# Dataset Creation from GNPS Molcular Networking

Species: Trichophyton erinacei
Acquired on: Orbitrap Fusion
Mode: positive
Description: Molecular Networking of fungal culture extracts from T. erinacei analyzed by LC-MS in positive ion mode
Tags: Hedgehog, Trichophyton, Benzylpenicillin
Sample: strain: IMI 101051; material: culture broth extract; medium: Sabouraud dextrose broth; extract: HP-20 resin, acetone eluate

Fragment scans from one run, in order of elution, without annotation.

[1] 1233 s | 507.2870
strong (>30%): 439.2280 451.1930 489.3311 471.4221
medium (5-30%): 198.0670 440.1631 453.2440 452.1620 479.2291 488.1521 310.1890 383.1430 254.1001 371.1501 490.3621 266.2851 437.2231 480.1241 196.1441 323.0800 212.2360 221.1380 470.3130
weak (<5%): 462.1711 376.1330 438.2031 435.2810 236.0481 457.2870

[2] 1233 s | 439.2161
strong (>30%): 371.1230 383.1431 198.2321 411.2731
medium (5-30%): 310.1710 196.0531 384.2350 372.1431 242.0110 199.1991 130.1070 254.1450 412.1741 240.1431 308.2371 422.1100 311.1811 180.1061 322.1560 369.1411 143.9630
weak (<5%): 327.0540 184.0191 384.9911 159.0111

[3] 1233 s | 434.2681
strong (>30%): 292.1530 310.1350 416.2100
medium (5-30%): 313.2381 417.1780 293.0930 230.1251 364.1691 311.0551 388.2090 346.1381 217.2080 332.1420 406.2340 314.2451
weak (<5%): 268.0570 322.3110 243.1621 189.1891 285.2231 255.2201 415.3511

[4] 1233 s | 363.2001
strong (>30%): 293.0980 346.1960 318.8730 125.1531
medium (5-30%): 317.1731 319.8791 237.0531 239.0791 318.0911 340.1571 247.0680 345.2341 193.0121 299.2490 209.0011 205.0570 263.1901 177.9511 214.9521 230.0941 207.1550 229.2550 335.1551 213.2000 240.9641 189.1020 293.9711 279.1601 275.2550 336.1930 303.1441 210.9250 191.1390 123.1621 308.0991 328.0740

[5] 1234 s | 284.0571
strong (>30%): 255.0450 254.0241 256.0250
medium (5-30%): 226.0950 256.9541
weak (<5%): 266.0751 241.0960

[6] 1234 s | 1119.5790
strong (>30%): 1006.4180 1007.4110 1101.4701 1102.5121
medium (5-30%): 949.4341 1034.4341 836.3630 1048.4601 950.5001 1076.5060 961.4650 991.4520 1049.4900 878.3921 962.4161 1035.4470 837.3661 723.3351 666.3901 595.2831 802.3860 1077.4690 1036.4840 1020.4590 689.3340 972.4440 994.4460 992.4670 990.4960 1008.4611 553.2661 1037.5011 561.3441
weak (<5%): 753.3890 765.3440 803.5281

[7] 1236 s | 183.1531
strong (>30%): 155.1140 138.1711
medium (5-30%): 127.1681 70.0231 156.0841

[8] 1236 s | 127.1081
strong (>30%): 99.1001 82.0541
medium (5-30%): 70.0111

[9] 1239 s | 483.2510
strong (>30%): 465.2780 464.2601 371.2121
medium (5-30%): 438.1761 353.0540 439.2831 454.3221 455.2910 283.1270 201.1651 451.0391 466.1410 177.0561 436.3091 453.1731 284.1230 446.1731 245.2291 395.4561 467.2671 437.1370 423.0491 285.0650 368.9881 309.2000 421.2500 342.0770 463.4881 327.2551 350.2191 440.2770 357.3101 341.0790
weak (<5%): 426.9871 425.4211 441.0361

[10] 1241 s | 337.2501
strong (>30%): 319.2500
medium (5-30%): 209.1741 227.1720 320.2411 309.2191
weak (<5%): 295.2220 225.1451 237.1421

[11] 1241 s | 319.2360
strong (>30%): 209.1510
medium (5-30%): 263.2061 210.1671 223.1981 237.1731 249.2471 277.2141 291.2620 181.1331 235.1730 264.1070 211.2141
weak (<5%): 225.1640 195.1741 251.2071 304.2780

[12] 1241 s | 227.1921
strong (>30%): 185.1541 199.1781 209.1791 171.1071 183.0921 157.1141 145.0681
medium (5-30%): 133.1401 210.1761 159.0871 131.1190 200.1710 186.1770 119.0431 169.1961 184.1351 147.1410 143.0241 121.0980 172.0770 198.0651 135.1201 105.1391 155.0851 197.2031 158.1281 212.0821 165.1081 166.9491
weak (<5%): 93.0911 194.0450 95.0051 81.0970 170.0970 123.1130
